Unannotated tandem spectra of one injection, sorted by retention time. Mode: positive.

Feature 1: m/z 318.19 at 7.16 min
top [>50%]	301.1491
high [20-50%]	157.0145
mid [5-20%]	99.0282, 300.3649, 97.0613, 243.0172, 169.0491, 283.1360, 113.0719, 109.0403

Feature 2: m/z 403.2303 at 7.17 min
top [>50%]	329.1571
high [20-50%]	385.2695, 283.2626
mid [5-20%]	386.2820, 361.2236, 284.2790, 328.2147, 273.1988, 384.2909, 343.1559

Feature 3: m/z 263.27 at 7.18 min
top [>50%]	132.1385
mid [5-20%]	104.9923, 245.1538
low [<5%]	245.1176, 245.2268, 203.1068, 245.1906, 217.1590, 137.0963, 123.0806

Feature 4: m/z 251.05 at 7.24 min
top [>50%]	233.1562
high [20-50%]	209.1144, 123.0750, 193.1641
mid [5-20%]	215.0890, 191.0822, 175.0443, 205.1568, 117.0738, 163.0026

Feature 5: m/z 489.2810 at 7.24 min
top [>50%]	109.1013, 133.0862, 123.0811, 471.3432, 123.0415, 95.0856, 209.0765, 113.0601, 97.0646
high [20-50%]	317.1073

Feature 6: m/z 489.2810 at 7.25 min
top [>50%]	471.3219, 480.7500
high [20-50%]	472.2203
mid [5-20%]	401.2011, 429.3150, 359.1201, 470.4059, 431.2473, 443.1910, 454.1758

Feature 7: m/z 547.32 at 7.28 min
top [>50%]	529.4254, 530.3473
mid [5-20%]	487.2140, 459.3045, 417.2773, 528.5961, 489.2722, 512.3744, 503.3724, 501.3014

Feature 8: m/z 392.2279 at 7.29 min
top [>50%]	374.3123, 375.1714
high [20-50%]	357.1469, 113.0676, 373.3293, 280.1528
mid [5-20%]	99.0552, 149.0160, 157.1489, 115.0427

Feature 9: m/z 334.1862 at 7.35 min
top [>50%]	317.1254, 316.1679
high [20-50%]	101.1352, 97.0939, 299.2028, 169.1158, 170.9985
mid [5-20%]	215.2399, 157.1006, 115.0850

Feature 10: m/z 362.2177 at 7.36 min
top [>50%]	345.1939
high [20-50%]	344.3134, 99.0728
mid [5-20%]	327.2519, 113.1237, 157.0410, 97.1195, 302.2458, 260.2360, 115.1570

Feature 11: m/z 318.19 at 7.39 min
top [>50%]	301.1402
high [20-50%]	157.0367
mid [5-20%]	99.0735, 300.3155, 97.1147, 283.0951, 169.0996, 243.0614, 113.1464, 109.1015

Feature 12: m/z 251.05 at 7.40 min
top [>50%]	233.0847
high [20-50%]	209.0799, 123.0244
mid [5-20%]	215.1778, 193.0294, 175.0756, 191.1219, 205.1290, 163.1131, 187.1180

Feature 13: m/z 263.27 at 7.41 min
top [>50%]	132.1386
mid [5-20%]	104.9924, 245.1542
low [<5%]	245.1179, 245.2270, 245.1908, 123.0806, 203.1069, 217.1586

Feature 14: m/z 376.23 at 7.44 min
top [>50%]	359.1494
high [20-50%]	157.0503, 341.1677, 358.2569, 99.0444
mid [5-20%]	97.1365, 169.1528, 357.3906, 315.9770, 113.0888

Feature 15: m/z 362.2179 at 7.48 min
top [>50%]	345.1842
high [20-50%]	344.3626
mid [5-20%]	99.1266, 97.0835, 327.2066, 101.1052, 302.2287, 123.1493, 343.4208, 157.2014

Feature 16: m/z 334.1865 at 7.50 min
top [>50%]	317.2166, 316.2138
high [20-50%]	171.1311, 299.0024, 101.1048
mid [5-20%]	215.1768, 169.1755, 149.1478, 113.1040, 157.1841

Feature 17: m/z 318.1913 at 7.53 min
top [>50%]	301.1410
high [20-50%]	157.0282
mid [5-20%]	99.0318, 283.0786, 169.0887, 113.0733, 243.1732, 115.0457, 101.0667, 109.1472

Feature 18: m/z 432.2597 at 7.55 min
top [>50%]	415.3277, 416.2378
mid [5-20%]	373.1532, 397.3551, 387.3723, 398.2423, 424.7986, 345.2197, 375.2667, 414.4924

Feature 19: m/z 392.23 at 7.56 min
top [>50%]	375.1635, 374.2909
high [20-50%]	113.0578, 357.1776, 148.9650, 280.2801, 373.3326, 99.1168, 157.1265
mid [5-20%]	123.1437

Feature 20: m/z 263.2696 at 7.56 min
top [>50%]	132.1386
mid [5-20%]	104.9924, 245.1540, 123.0808, 245.1178
low [<5%]	203.1070, 245.2274, 217.1593, 245.1910, 137.0963

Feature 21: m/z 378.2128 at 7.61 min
top [>50%]	360.2900, 361.1828, 99.0533
high [20-50%]	97.1365, 113.0373, 157.1198, 101.1283, 123.1565, 141.1475, 248.2212

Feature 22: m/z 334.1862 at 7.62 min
top [>50%]	317.1576, 316.2211
high [20-50%]	97.0619, 171.0454, 169.0945, 215.2027, 101.1387, 113.0997, 157.0821, 299.1680

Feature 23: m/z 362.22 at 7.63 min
top [>50%]	345.1985
high [20-50%]	344.3430
mid [5-20%]	99.0775, 113.0244, 97.0913, 343.3182, 157.1628, 327.2014, 114.9975, 111.0733

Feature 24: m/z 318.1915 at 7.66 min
top [>50%]	99.0440
high [20-50%]	157.0862, 97.0647, 115.0754
mid [5-20%]	101.0597, 113.0597, 141.0913, 318.1893, 123.0807, 169.0865

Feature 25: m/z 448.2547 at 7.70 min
top [>50%]	431.2141, 430.3877
high [20-50%]	413.2115, 318.1934, 169.1125, 290.2061, 141.0369, 99.0615, 429.3623
mid [5-20%]	115.1362

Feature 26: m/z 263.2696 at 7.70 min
top [>50%]	132.1385
mid [5-20%]	104.9923, 245.1539, 245.1175, 203.1073, 123.0807
low [<5%]	245.2270, 217.1593, 137.0963, 245.1904

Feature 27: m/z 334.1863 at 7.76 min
top [>50%]	317.1948, 316.2530
high [20-50%]	101.0901, 115.1273, 171.1466, 97.0767, 169.1680, 113.0861, 149.0060
mid [5-20%]	111.0766

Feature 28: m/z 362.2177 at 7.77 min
top [>50%]	345.1895
high [20-50%]	344.4141, 99.0664
mid [5-20%]	157.0499, 113.0585, 327.1938, 97.0755, 132.1210, 115.1134, 111.0476

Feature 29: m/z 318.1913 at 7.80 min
top [>50%]	99.0440
high [20-50%]	97.0647, 157.0860, 115.0754
mid [5-20%]	101.0596, 113.0599, 123.0804, 95.0854, 318.1926, 109.0649

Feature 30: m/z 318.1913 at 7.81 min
top [>50%]	301.1263
high [20-50%]	157.0283, 99.0565
mid [5-20%]	97.1331, 169.0751, 283.2057, 115.1023, 243.1034, 101.0515, 109.0588

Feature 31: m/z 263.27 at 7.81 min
top [>50%]	132.1385
mid [5-20%]	104.9923, 245.1537, 245.1176
low [<5%]	203.1068, 245.2264, 217.1591, 123.0807

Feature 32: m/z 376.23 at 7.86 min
top [>50%]	359.1884, 157.0130
high [20-50%]	341.1898, 99.0653, 358.2960
mid [5-20%]	97.0677, 316.1772, 299.2260, 113.0579, 357.3238

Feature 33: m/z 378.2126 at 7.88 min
top [>50%]	360.3338, 361.2118
high [20-50%]	99.1323, 157.1389, 343.3167, 96.9878, 101.1009, 113.0363, 115.1317, 248.2437

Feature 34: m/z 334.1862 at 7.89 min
top [>50%]	317.2287, 316.2131
high [20-50%]	101.0848, 113.0637, 97.0462
mid [5-20%]	299.1931, 99.1075, 157.0244, 169.1361, 171.1429

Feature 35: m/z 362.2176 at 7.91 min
top [>50%]	345.1660
high [20-50%]	344.2708
mid [5-20%]	99.0329, 97.1312, 113.0416, 101.0619, 327.2332, 157.1392, 343.2838, 123.1426

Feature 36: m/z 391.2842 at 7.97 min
top [>50%]	375.2133, 374.3419
high [20-50%]	357.1767, 113.1108, 149.0206, 99.0647
mid [5-20%]	280.1841, 97.0845, 332.3079, 157.0475

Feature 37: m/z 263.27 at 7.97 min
top [>50%]	132.1385
mid [5-20%]	104.9923, 245.1538, 245.1175
low [<5%]	245.2265, 203.1069, 217.1222, 123.0805, 137.0964, 217.1594

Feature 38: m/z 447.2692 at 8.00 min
top [>50%]	431.2597, 430.4857
high [20-50%]	413.1566, 318.1572, 169.1353, 429.4635, 141.0687, 99.0486
mid [5-20%]	123.1462, 115.0598

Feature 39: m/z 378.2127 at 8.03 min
top [>50%]	360.2307, 361.1620, 99.0243
high [20-50%]	157.0742, 97.0846, 248.1043, 115.0670, 318.2047, 113.1447, 123.1049

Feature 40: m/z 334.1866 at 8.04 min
top [>50%]	317.1433
high [20-50%]	316.1407, 169.0292, 171.2216, 97.0605, 101.0425
mid [5-20%]	166.9658, 115.1223, 99.0838, 149.0897

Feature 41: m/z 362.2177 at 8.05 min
top [>50%]	345.2014
high [20-50%]	344.4013, 327.1001
mid [5-20%]	99.0408, 113.0492, 157.0493, 302.1911, 115.1508, 101.0517, 111.1054

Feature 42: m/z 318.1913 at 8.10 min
top [>50%]	301.1833
high [20-50%]	157.0503
mid [5-20%]	99.0708, 97.0903, 283.1548, 169.0954, 243.0392, 109.1304, 115.0833, 113.0684

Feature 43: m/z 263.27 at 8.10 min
top [>50%]	132.1385
mid [5-20%]	104.9924, 245.1541
low [<5%]	245.1176, 123.0805, 245.2275, 203.1068, 245.1906

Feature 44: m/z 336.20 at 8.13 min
top [>50%]	318.1820
high [20-50%]	319.2018
mid [5-20%]	301.2613, 276.1999, 97.1005, 300.2055, 123.0807, 290.2418, 317.2794, 178.1192

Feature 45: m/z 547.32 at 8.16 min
top [>50%]	529.4099, 530.3925
high [20-50%]	487.2314, 417.3189
mid [5-20%]	528.7589, 459.3192, 512.2913, 489.2372, 511.5762, 485.4257

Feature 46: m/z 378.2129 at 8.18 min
top [>50%]	360.2957, 361.2066
high [20-50%]	99.0212, 157.0988, 248.2072, 111.1499, 195.1883, 318.1225
mid [5-20%]	141.1298, 115.1098

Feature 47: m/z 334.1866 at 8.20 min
top [>50%]	317.1289
high [20-50%]	316.2106, 97.0218, 101.0215, 171.0954
mid [5-20%]	167.0453, 299.1920, 113.0479, 169.0962, 215.1190

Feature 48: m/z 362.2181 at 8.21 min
top [>50%]	345.1928
high [20-50%]	344.4028, 99.0582
mid [5-20%]	157.0769, 97.1026, 327.2773, 113.1135, 302.2488, 115.1499, 101.0823

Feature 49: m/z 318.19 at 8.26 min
top [>50%]	301.1597
high [20-50%]	157.0485, 99.0678
mid [5-20%]	97.0907, 300.3368, 283.0959, 243.1272, 115.0958, 169.0920, 113.0642

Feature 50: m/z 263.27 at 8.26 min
top [>50%]	132.1386
mid [5-20%]	104.9924, 245.1541
low [<5%]	245.1177, 245.2269, 123.0806, 217.1593, 245.1907, 203.1073, 217.1228

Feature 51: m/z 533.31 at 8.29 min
top [>50%]	515.3724, 524.7844
high [20-50%]	516.3039, 473.3130, 403.2223
mid [5-20%]	475.2975, 498.3672, 497.2949, 445.3052, 489.2223

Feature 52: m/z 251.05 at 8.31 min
top [>50%]	233.1799
high [20-50%]	209.1037, 123.0717
mid [5-20%]	215.2180, 175.0405, 205.1513, 191.0947, 193.1252, 187.1903, 117.1168

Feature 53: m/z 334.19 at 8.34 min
top [>50%]	97.0648, 101.0596, 99.0441, 215.1283, 169.0864, 113.0595
high [20-50%]	115.0752, 131.0700, 316.1930, 157.0874

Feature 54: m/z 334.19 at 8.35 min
top [>50%]	317.1810, 316.2577
high [20-50%]	97.1025, 101.0897, 169.1415, 113.1377, 99.0059, 157.1038, 115.0932, 171.1846

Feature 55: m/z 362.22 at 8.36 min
top [>50%]	345.2351
high [20-50%]	344.1247
mid [5-20%]	99.0293, 97.0310, 157.1199, 113.0060, 327.1607, 123.1446, 100.9832, 115.1251

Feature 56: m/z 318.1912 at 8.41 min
top [>50%]	301.1740
high [20-50%]	157.0734
mid [5-20%]	99.0711, 97.0802, 283.1226, 169.1170, 113.0736, 109.0626, 115.0977, 243.1190

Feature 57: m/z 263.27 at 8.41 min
top [>50%]	132.1386
mid [5-20%]	104.9924, 245.1539
low [<5%]	245.1176, 245.2266, 203.1072

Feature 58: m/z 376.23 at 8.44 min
top [>50%]	359.1600, 157.0466
high [20-50%]	341.2335, 99.1024
mid [5-20%]	97.0683, 169.1306, 113.1216, 141.1396, 316.1330, 299.1642

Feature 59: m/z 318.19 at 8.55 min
top [>50%]	301.1596
high [20-50%]	157.0241, 99.0231
mid [5-20%]	97.1363, 283.1876, 169.1085, 243.0158, 109.1362, 115.0912, 113.0946

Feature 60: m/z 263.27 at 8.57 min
top [>50%]	132.1385
mid [5-20%]	104.9923, 245.1538, 245.1176
low [<5%]	245.2269, 203.1070, 217.1592, 217.1222

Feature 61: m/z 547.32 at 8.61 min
top [>50%]	529.4353, 530.3636
high [20-50%]	487.3944
mid [5-20%]	528.5859, 489.2284, 512.4297, 417.3389, 503.2698, 459.3565, 511.5290

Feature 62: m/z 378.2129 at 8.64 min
top [>50%]	360.3345, 361.2218
high [20-50%]	99.0394, 157.0851, 115.0580, 141.0377, 248.2554, 113.0781, 97.1321, 123.1257

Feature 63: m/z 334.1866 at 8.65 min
top [>50%]	317.1434, 316.2815
high [20-50%]	299.2275, 115.0883, 171.1119, 169.1189, 101.1023
mid [5-20%]	215.1683, 113.0687, 149.1419

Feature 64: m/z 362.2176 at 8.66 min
top [>50%]	345.1995
mid [5-20%]	99.0724, 157.1209, 101.0889, 97.0523, 113.0560, 327.1895, 132.1445, 302.1555, 115.1279

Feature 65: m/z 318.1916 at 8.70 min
top [>50%]	301.1154
high [20-50%]	157.0432
mid [5-20%]	99.0305, 300.3512, 169.1077, 283.1811, 113.0935, 243.0090, 115.0939, 109.0821

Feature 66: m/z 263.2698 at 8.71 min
top [>50%]	132.1385
mid [5-20%]	104.9923, 245.1540
low [<5%]	245.1172, 245.2266, 217.1588, 123.0805, 203.1066, 137.0963

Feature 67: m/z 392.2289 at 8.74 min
top [>50%]	374.3273, 375.2237
high [20-50%]	357.1953, 149.0539, 373.3567, 280.2151, 113.1440, 157.0798
mid [5-20%]	99.0541, 195.1559

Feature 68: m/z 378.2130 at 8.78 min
top [>50%]	360.2190, 361.2343
high [20-50%]	99.0203, 141.1420, 318.1533, 248.1793, 115.1431, 343.2369, 157.0939, 123.0823

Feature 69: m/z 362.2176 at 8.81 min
top [>50%]	345.1742
high [20-50%]	344.2348
mid [5-20%]	99.0420, 113.0509, 157.1272, 97.0483, 327.1910, 101.0756, 123.0884, 132.1668

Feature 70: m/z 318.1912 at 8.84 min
top [>50%]	99.0440
high [20-50%]	97.0647, 157.0861, 115.0754
mid [5-20%]	101.0598, 113.0596, 318.1882, 123.0804, 141.0911, 95.0853

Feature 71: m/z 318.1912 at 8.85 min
top [>50%]	301.1451
high [20-50%]	157.0138
mid [5-20%]	99.0567, 300.3351, 97.0883, 169.0650, 283.1606, 243.0818, 115.0499, 113.0485

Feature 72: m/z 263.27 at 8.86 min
top [>50%]	132.1386
mid [5-20%]	104.9924, 245.1542
low [<5%]	245.1175, 245.2263, 203.1070, 217.1597, 245.1905

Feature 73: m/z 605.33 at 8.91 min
top [>50%]	587.4050, 475.2542, 545.3329
high [20-50%]	588.3535, 586.6841, 569.3201, 517.1884, 547.3040, 570.2905
mid [5-20%]	491.3055

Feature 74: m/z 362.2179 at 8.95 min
top [>50%]	345.1401
high [20-50%]	344.2702
mid [5-20%]	99.1252, 113.1019, 97.1349, 157.0443, 327.1864, 301.8712, 101.0783, 115.1245

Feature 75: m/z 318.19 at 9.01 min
top [>50%]	301.1352
high [20-50%]	157.0847, 99.0500
mid [5-20%]	97.0747, 300.3132, 283.1957, 169.0529, 101.0665, 115.0655, 113.0887

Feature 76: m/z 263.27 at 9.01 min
top [>50%]	132.1385
mid [5-20%]	104.9923, 245.1538, 245.1178
low [<5%]	245.2266, 123.0807, 203.1069

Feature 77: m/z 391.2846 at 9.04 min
top [>50%]	375.2572, 374.3810
high [20-50%]	357.1741, 280.1720, 157.1660, 99.0859, 149.0057, 113.1127, 373.4126
mid [5-20%]	195.1320

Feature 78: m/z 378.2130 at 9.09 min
top [>50%]	360.2622, 361.2336
high [20-50%]	157.1297, 115.1569, 99.0290, 97.1152, 113.0827, 141.1643, 318.2352, 101.1274

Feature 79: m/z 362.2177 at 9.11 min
top [>50%]	345.1530
high [20-50%]	344.3192
mid [5-20%]	99.0496, 113.0209, 327.2055, 97.0825, 157.0824, 101.0295, 123.0817, 343.3250

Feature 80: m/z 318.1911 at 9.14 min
top [>50%]	99.0440
high [20-50%]	97.0647, 157.0861, 115.0754
mid [5-20%]	101.0596, 113.0595, 141.0910, 123.0804, 318.1878, 169.0857

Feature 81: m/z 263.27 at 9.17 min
top [>50%]	132.1385
mid [5-20%]	104.9923, 245.1541
low [<5%]	245.1177, 245.2266, 203.1071, 217.1591, 245.1899, 123.0806, 137.0964

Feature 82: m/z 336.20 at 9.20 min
top [>50%]	318.2484, 319.2690
mid [5-20%]	276.2230, 278.1913, 115.0567, 123.0733, 290.3023, 291.2248, 157.0764, 300.3188

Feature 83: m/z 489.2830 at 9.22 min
top [>50%]	471.3091, 480.8416, 472.2630
high [20-50%]	429.3415
mid [5-20%]	401.3237, 443.2479, 359.1904, 431.3298, 454.3033, 453.2604

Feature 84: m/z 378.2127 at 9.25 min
top [>50%]	360.2502, 361.1598
high [20-50%]	157.0232, 115.0724, 99.0530, 112.9750, 248.1490, 343.2292, 111.0743, 123.0802

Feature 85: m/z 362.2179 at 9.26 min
top [>50%]	345.2265
high [20-50%]	344.3940
mid [5-20%]	99.1244, 302.1411, 113.0225, 157.0953, 97.1129, 115.1244, 141.1501, 327.2542

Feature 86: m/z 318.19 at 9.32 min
top [>50%]	301.1592
high [20-50%]	157.0248, 99.0589
mid [5-20%]	97.1052, 283.1681, 169.0497, 243.0601, 113.0295, 115.0728, 95.1025

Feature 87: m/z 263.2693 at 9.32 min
top [>50%]	132.1385
mid [5-20%]	104.9923, 245.1541
low [<5%]	245.2267, 123.0806, 245.1174, 245.1900, 203.1073, 217.1589

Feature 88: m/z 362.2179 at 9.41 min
top [>50%]	345.1792
high [20-50%]	344.3044
mid [5-20%]	113.0808, 99.0688, 327.2075, 157.1327, 115.1285, 111.1386, 302.1945, 123.0940

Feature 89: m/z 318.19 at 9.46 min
top [>50%]	301.1746
high [20-50%]	157.0523
mid [5-20%]	99.0768, 97.0949, 169.1669, 283.1347, 243.0887, 109.1280, 115.0668, 101.1332

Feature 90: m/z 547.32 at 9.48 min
top [>50%]	529.4484, 530.3589
high [20-50%]	487.2131, 417.3000
mid [5-20%]	528.6923, 489.2923, 538.2574, 459.3128, 511.5490, 503.1170

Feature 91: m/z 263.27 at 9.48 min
top [>50%]	132.1385
mid [5-20%]	104.9923, 245.1540
low [<5%]	245.1178, 217.1593, 203.1070, 245.2267, 217.1222

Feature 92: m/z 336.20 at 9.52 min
top [>50%]	318.2417, 319.1761
mid [5-20%]	276.2068, 301.1961, 248.2400, 300.1005, 115.1487, 317.3251, 101.0980, 222.1493

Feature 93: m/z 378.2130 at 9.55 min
top [>50%]	360.2825, 361.2067, 99.0103
high [20-50%]	97.0821, 157.0238, 248.1786, 115.0729, 113.0393, 343.2306, 318.1837

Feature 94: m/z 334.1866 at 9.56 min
top [>50%]	317.1884, 316.2687
high [20-50%]	101.1267, 171.1842, 157.1674, 169.0983, 123.1380
mid [5-20%]	215.1249, 111.0588, 113.0800

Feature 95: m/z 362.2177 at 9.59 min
top [>50%]	345.1982
high [20-50%]	344.2894
mid [5-20%]	113.0737, 97.0852, 99.0717, 115.0177, 157.0986, 327.3575, 101.1044, 343.3300

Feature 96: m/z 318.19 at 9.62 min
top [>50%]	301.1723
high [20-50%]	157.0493
mid [5-20%]	99.0452, 97.0912, 169.0979, 283.1601, 115.0943, 101.0676, 109.0952, 243.1154

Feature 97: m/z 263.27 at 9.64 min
top [>50%]	132.1386
mid [5-20%]	104.9923, 245.1541
low [<5%]	217.1594, 245.1174, 203.1074, 217.1228, 245.1902, 245.2272

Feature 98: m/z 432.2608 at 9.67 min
top [>50%]	416.2349, 415.3365
mid [5-20%]	414.4470, 373.2433, 345.1523, 375.2538, 387.3887, 283.2920, 397.2395, 398.2113

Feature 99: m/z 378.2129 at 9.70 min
top [>50%]	378.2175, 361.2407, 360.2357
high [20-50%]	99.0214, 156.9888, 97.0462
mid [5-20%]	248.2104, 343.1326, 359.3831, 115.1011

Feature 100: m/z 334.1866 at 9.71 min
top [>50%]	317.1632, 316.2806
high [20-50%]	171.1925, 299.2414
mid [5-20%]	115.1509, 169.0353, 157.0997, 99.0294, 215.1422, 167.0969

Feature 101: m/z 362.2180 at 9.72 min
top [>50%]	345.1788
high [20-50%]	344.3148
mid [5-20%]	157.0674, 327.2016, 97.0894, 113.1136, 99.0168, 123.1324, 215.1789, 111.0511

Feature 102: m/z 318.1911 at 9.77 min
top [>50%]	301.1646
high [20-50%]	157.1123, 99.0571
mid [5-20%]	97.0539, 283.0988, 169.1380, 243.1707, 113.0466, 109.0673, 101.0634

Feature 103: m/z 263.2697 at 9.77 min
top [>50%]	132.1386
mid [5-20%]	104.9923, 245.1540
low [<5%]	217.1594, 245.1175, 217.1221, 203.1069, 137.0966, 123.0807, 245.1897

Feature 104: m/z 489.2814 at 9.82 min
top [>50%]	480.8561, 471.4286
high [20-50%]	472.3105, 429.0986
mid [5-20%]	470.6866, 431.3201, 445.3933, 454.3426, 359.2690, 401.2422

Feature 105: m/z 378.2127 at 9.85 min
top [>50%]	361.1702, 360.2795, 99.0578
high [20-50%]	157.1628, 97.0084, 115.0227, 113.1230, 248.1614, 359.4147, 343.2084

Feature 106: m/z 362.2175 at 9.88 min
top [>50%]	345.1652
high [20-50%]	344.2359
mid [5-20%]	113.0525, 99.0517, 327.1916, 101.0574, 302.1597, 157.0661, 132.1661, 343.2749

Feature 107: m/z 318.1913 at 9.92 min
top [>50%]	301.1454
high [20-50%]	157.0351
mid [5-20%]	99.0399, 97.0788, 169.1441, 283.1839, 101.0414, 109.0719, 115.0545, 113.0456

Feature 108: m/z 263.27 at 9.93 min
top [>50%]	132.1385
mid [5-20%]	104.9923, 245.1541
low [<5%]	245.1174, 245.2265, 203.1073, 123.0806

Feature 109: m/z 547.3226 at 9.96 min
top [>50%]	529.4756
high [20-50%]	530.3719, 528.6990, 489.2532, 487.3114
mid [5-20%]	512.2993, 417.2856, 459.1705, 538.5551, 511.3182

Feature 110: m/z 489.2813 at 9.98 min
top [>50%]	480.7762, 471.3938
high [20-50%]	472.3164, 429.2692
mid [5-20%]	453.2806, 445.3127, 431.3458, 359.2011, 470.4425, 454.3476

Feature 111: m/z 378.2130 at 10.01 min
top [>50%]	360.2940, 361.2718, 99.1243
high [20-50%]	157.0568, 248.1905, 111.0767, 115.1346, 97.1000, 141.1248, 101.1309

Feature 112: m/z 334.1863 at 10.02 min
top [>50%]	317.1680, 316.2540
high [20-50%]	101.0367, 169.0988, 299.1830, 215.1600
mid [5-20%]	113.0390, 274.1614, 171.1649, 115.0957

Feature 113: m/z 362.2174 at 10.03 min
top [>50%]	345.1681
high [20-50%]	344.3686, 99.0402
mid [5-20%]	157.0422, 327.2268, 113.0952, 123.0696, 302.1772, 215.0518, 97.1053

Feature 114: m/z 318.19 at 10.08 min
top [>50%]	301.1680
high [20-50%]	157.0296
mid [5-20%]	99.0603, 97.0947, 300.3333, 169.0710, 115.0595, 283.2326, 101.0651, 243.2334

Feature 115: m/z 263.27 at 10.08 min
top [>50%]	132.1386
mid [5-20%]	104.9924, 245.1539
low [<5%]	245.1181, 203.1073

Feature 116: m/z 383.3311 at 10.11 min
top [>50%]	365.2435
high [20-50%]	323.2413, 295.1105, 253.0986
mid [5-20%]	347.2937, 337.2253, 137.1095, 325.1745, 309.1347, 123.0698

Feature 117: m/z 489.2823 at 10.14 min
top [>50%]	480.7719, 471.3310, 472.2619
high [20-50%]	429.1998
mid [5-20%]	401.1459, 431.2644, 470.4676, 317.0673, 359.2454, 454.3550

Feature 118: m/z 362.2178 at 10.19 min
top [>50%]	345.1494
high [20-50%]	344.3029
mid [5-20%]	326.9737, 113.1214, 97.1313, 123.1490, 157.1178, 101.0403, 343.2851, 302.1598

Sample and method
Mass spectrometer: LTQ Velos ETD
Study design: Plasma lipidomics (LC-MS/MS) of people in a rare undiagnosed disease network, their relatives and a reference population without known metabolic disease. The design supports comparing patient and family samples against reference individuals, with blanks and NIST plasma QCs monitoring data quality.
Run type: blank
Method: LC-MS/MS lipidomics positive mode
Study: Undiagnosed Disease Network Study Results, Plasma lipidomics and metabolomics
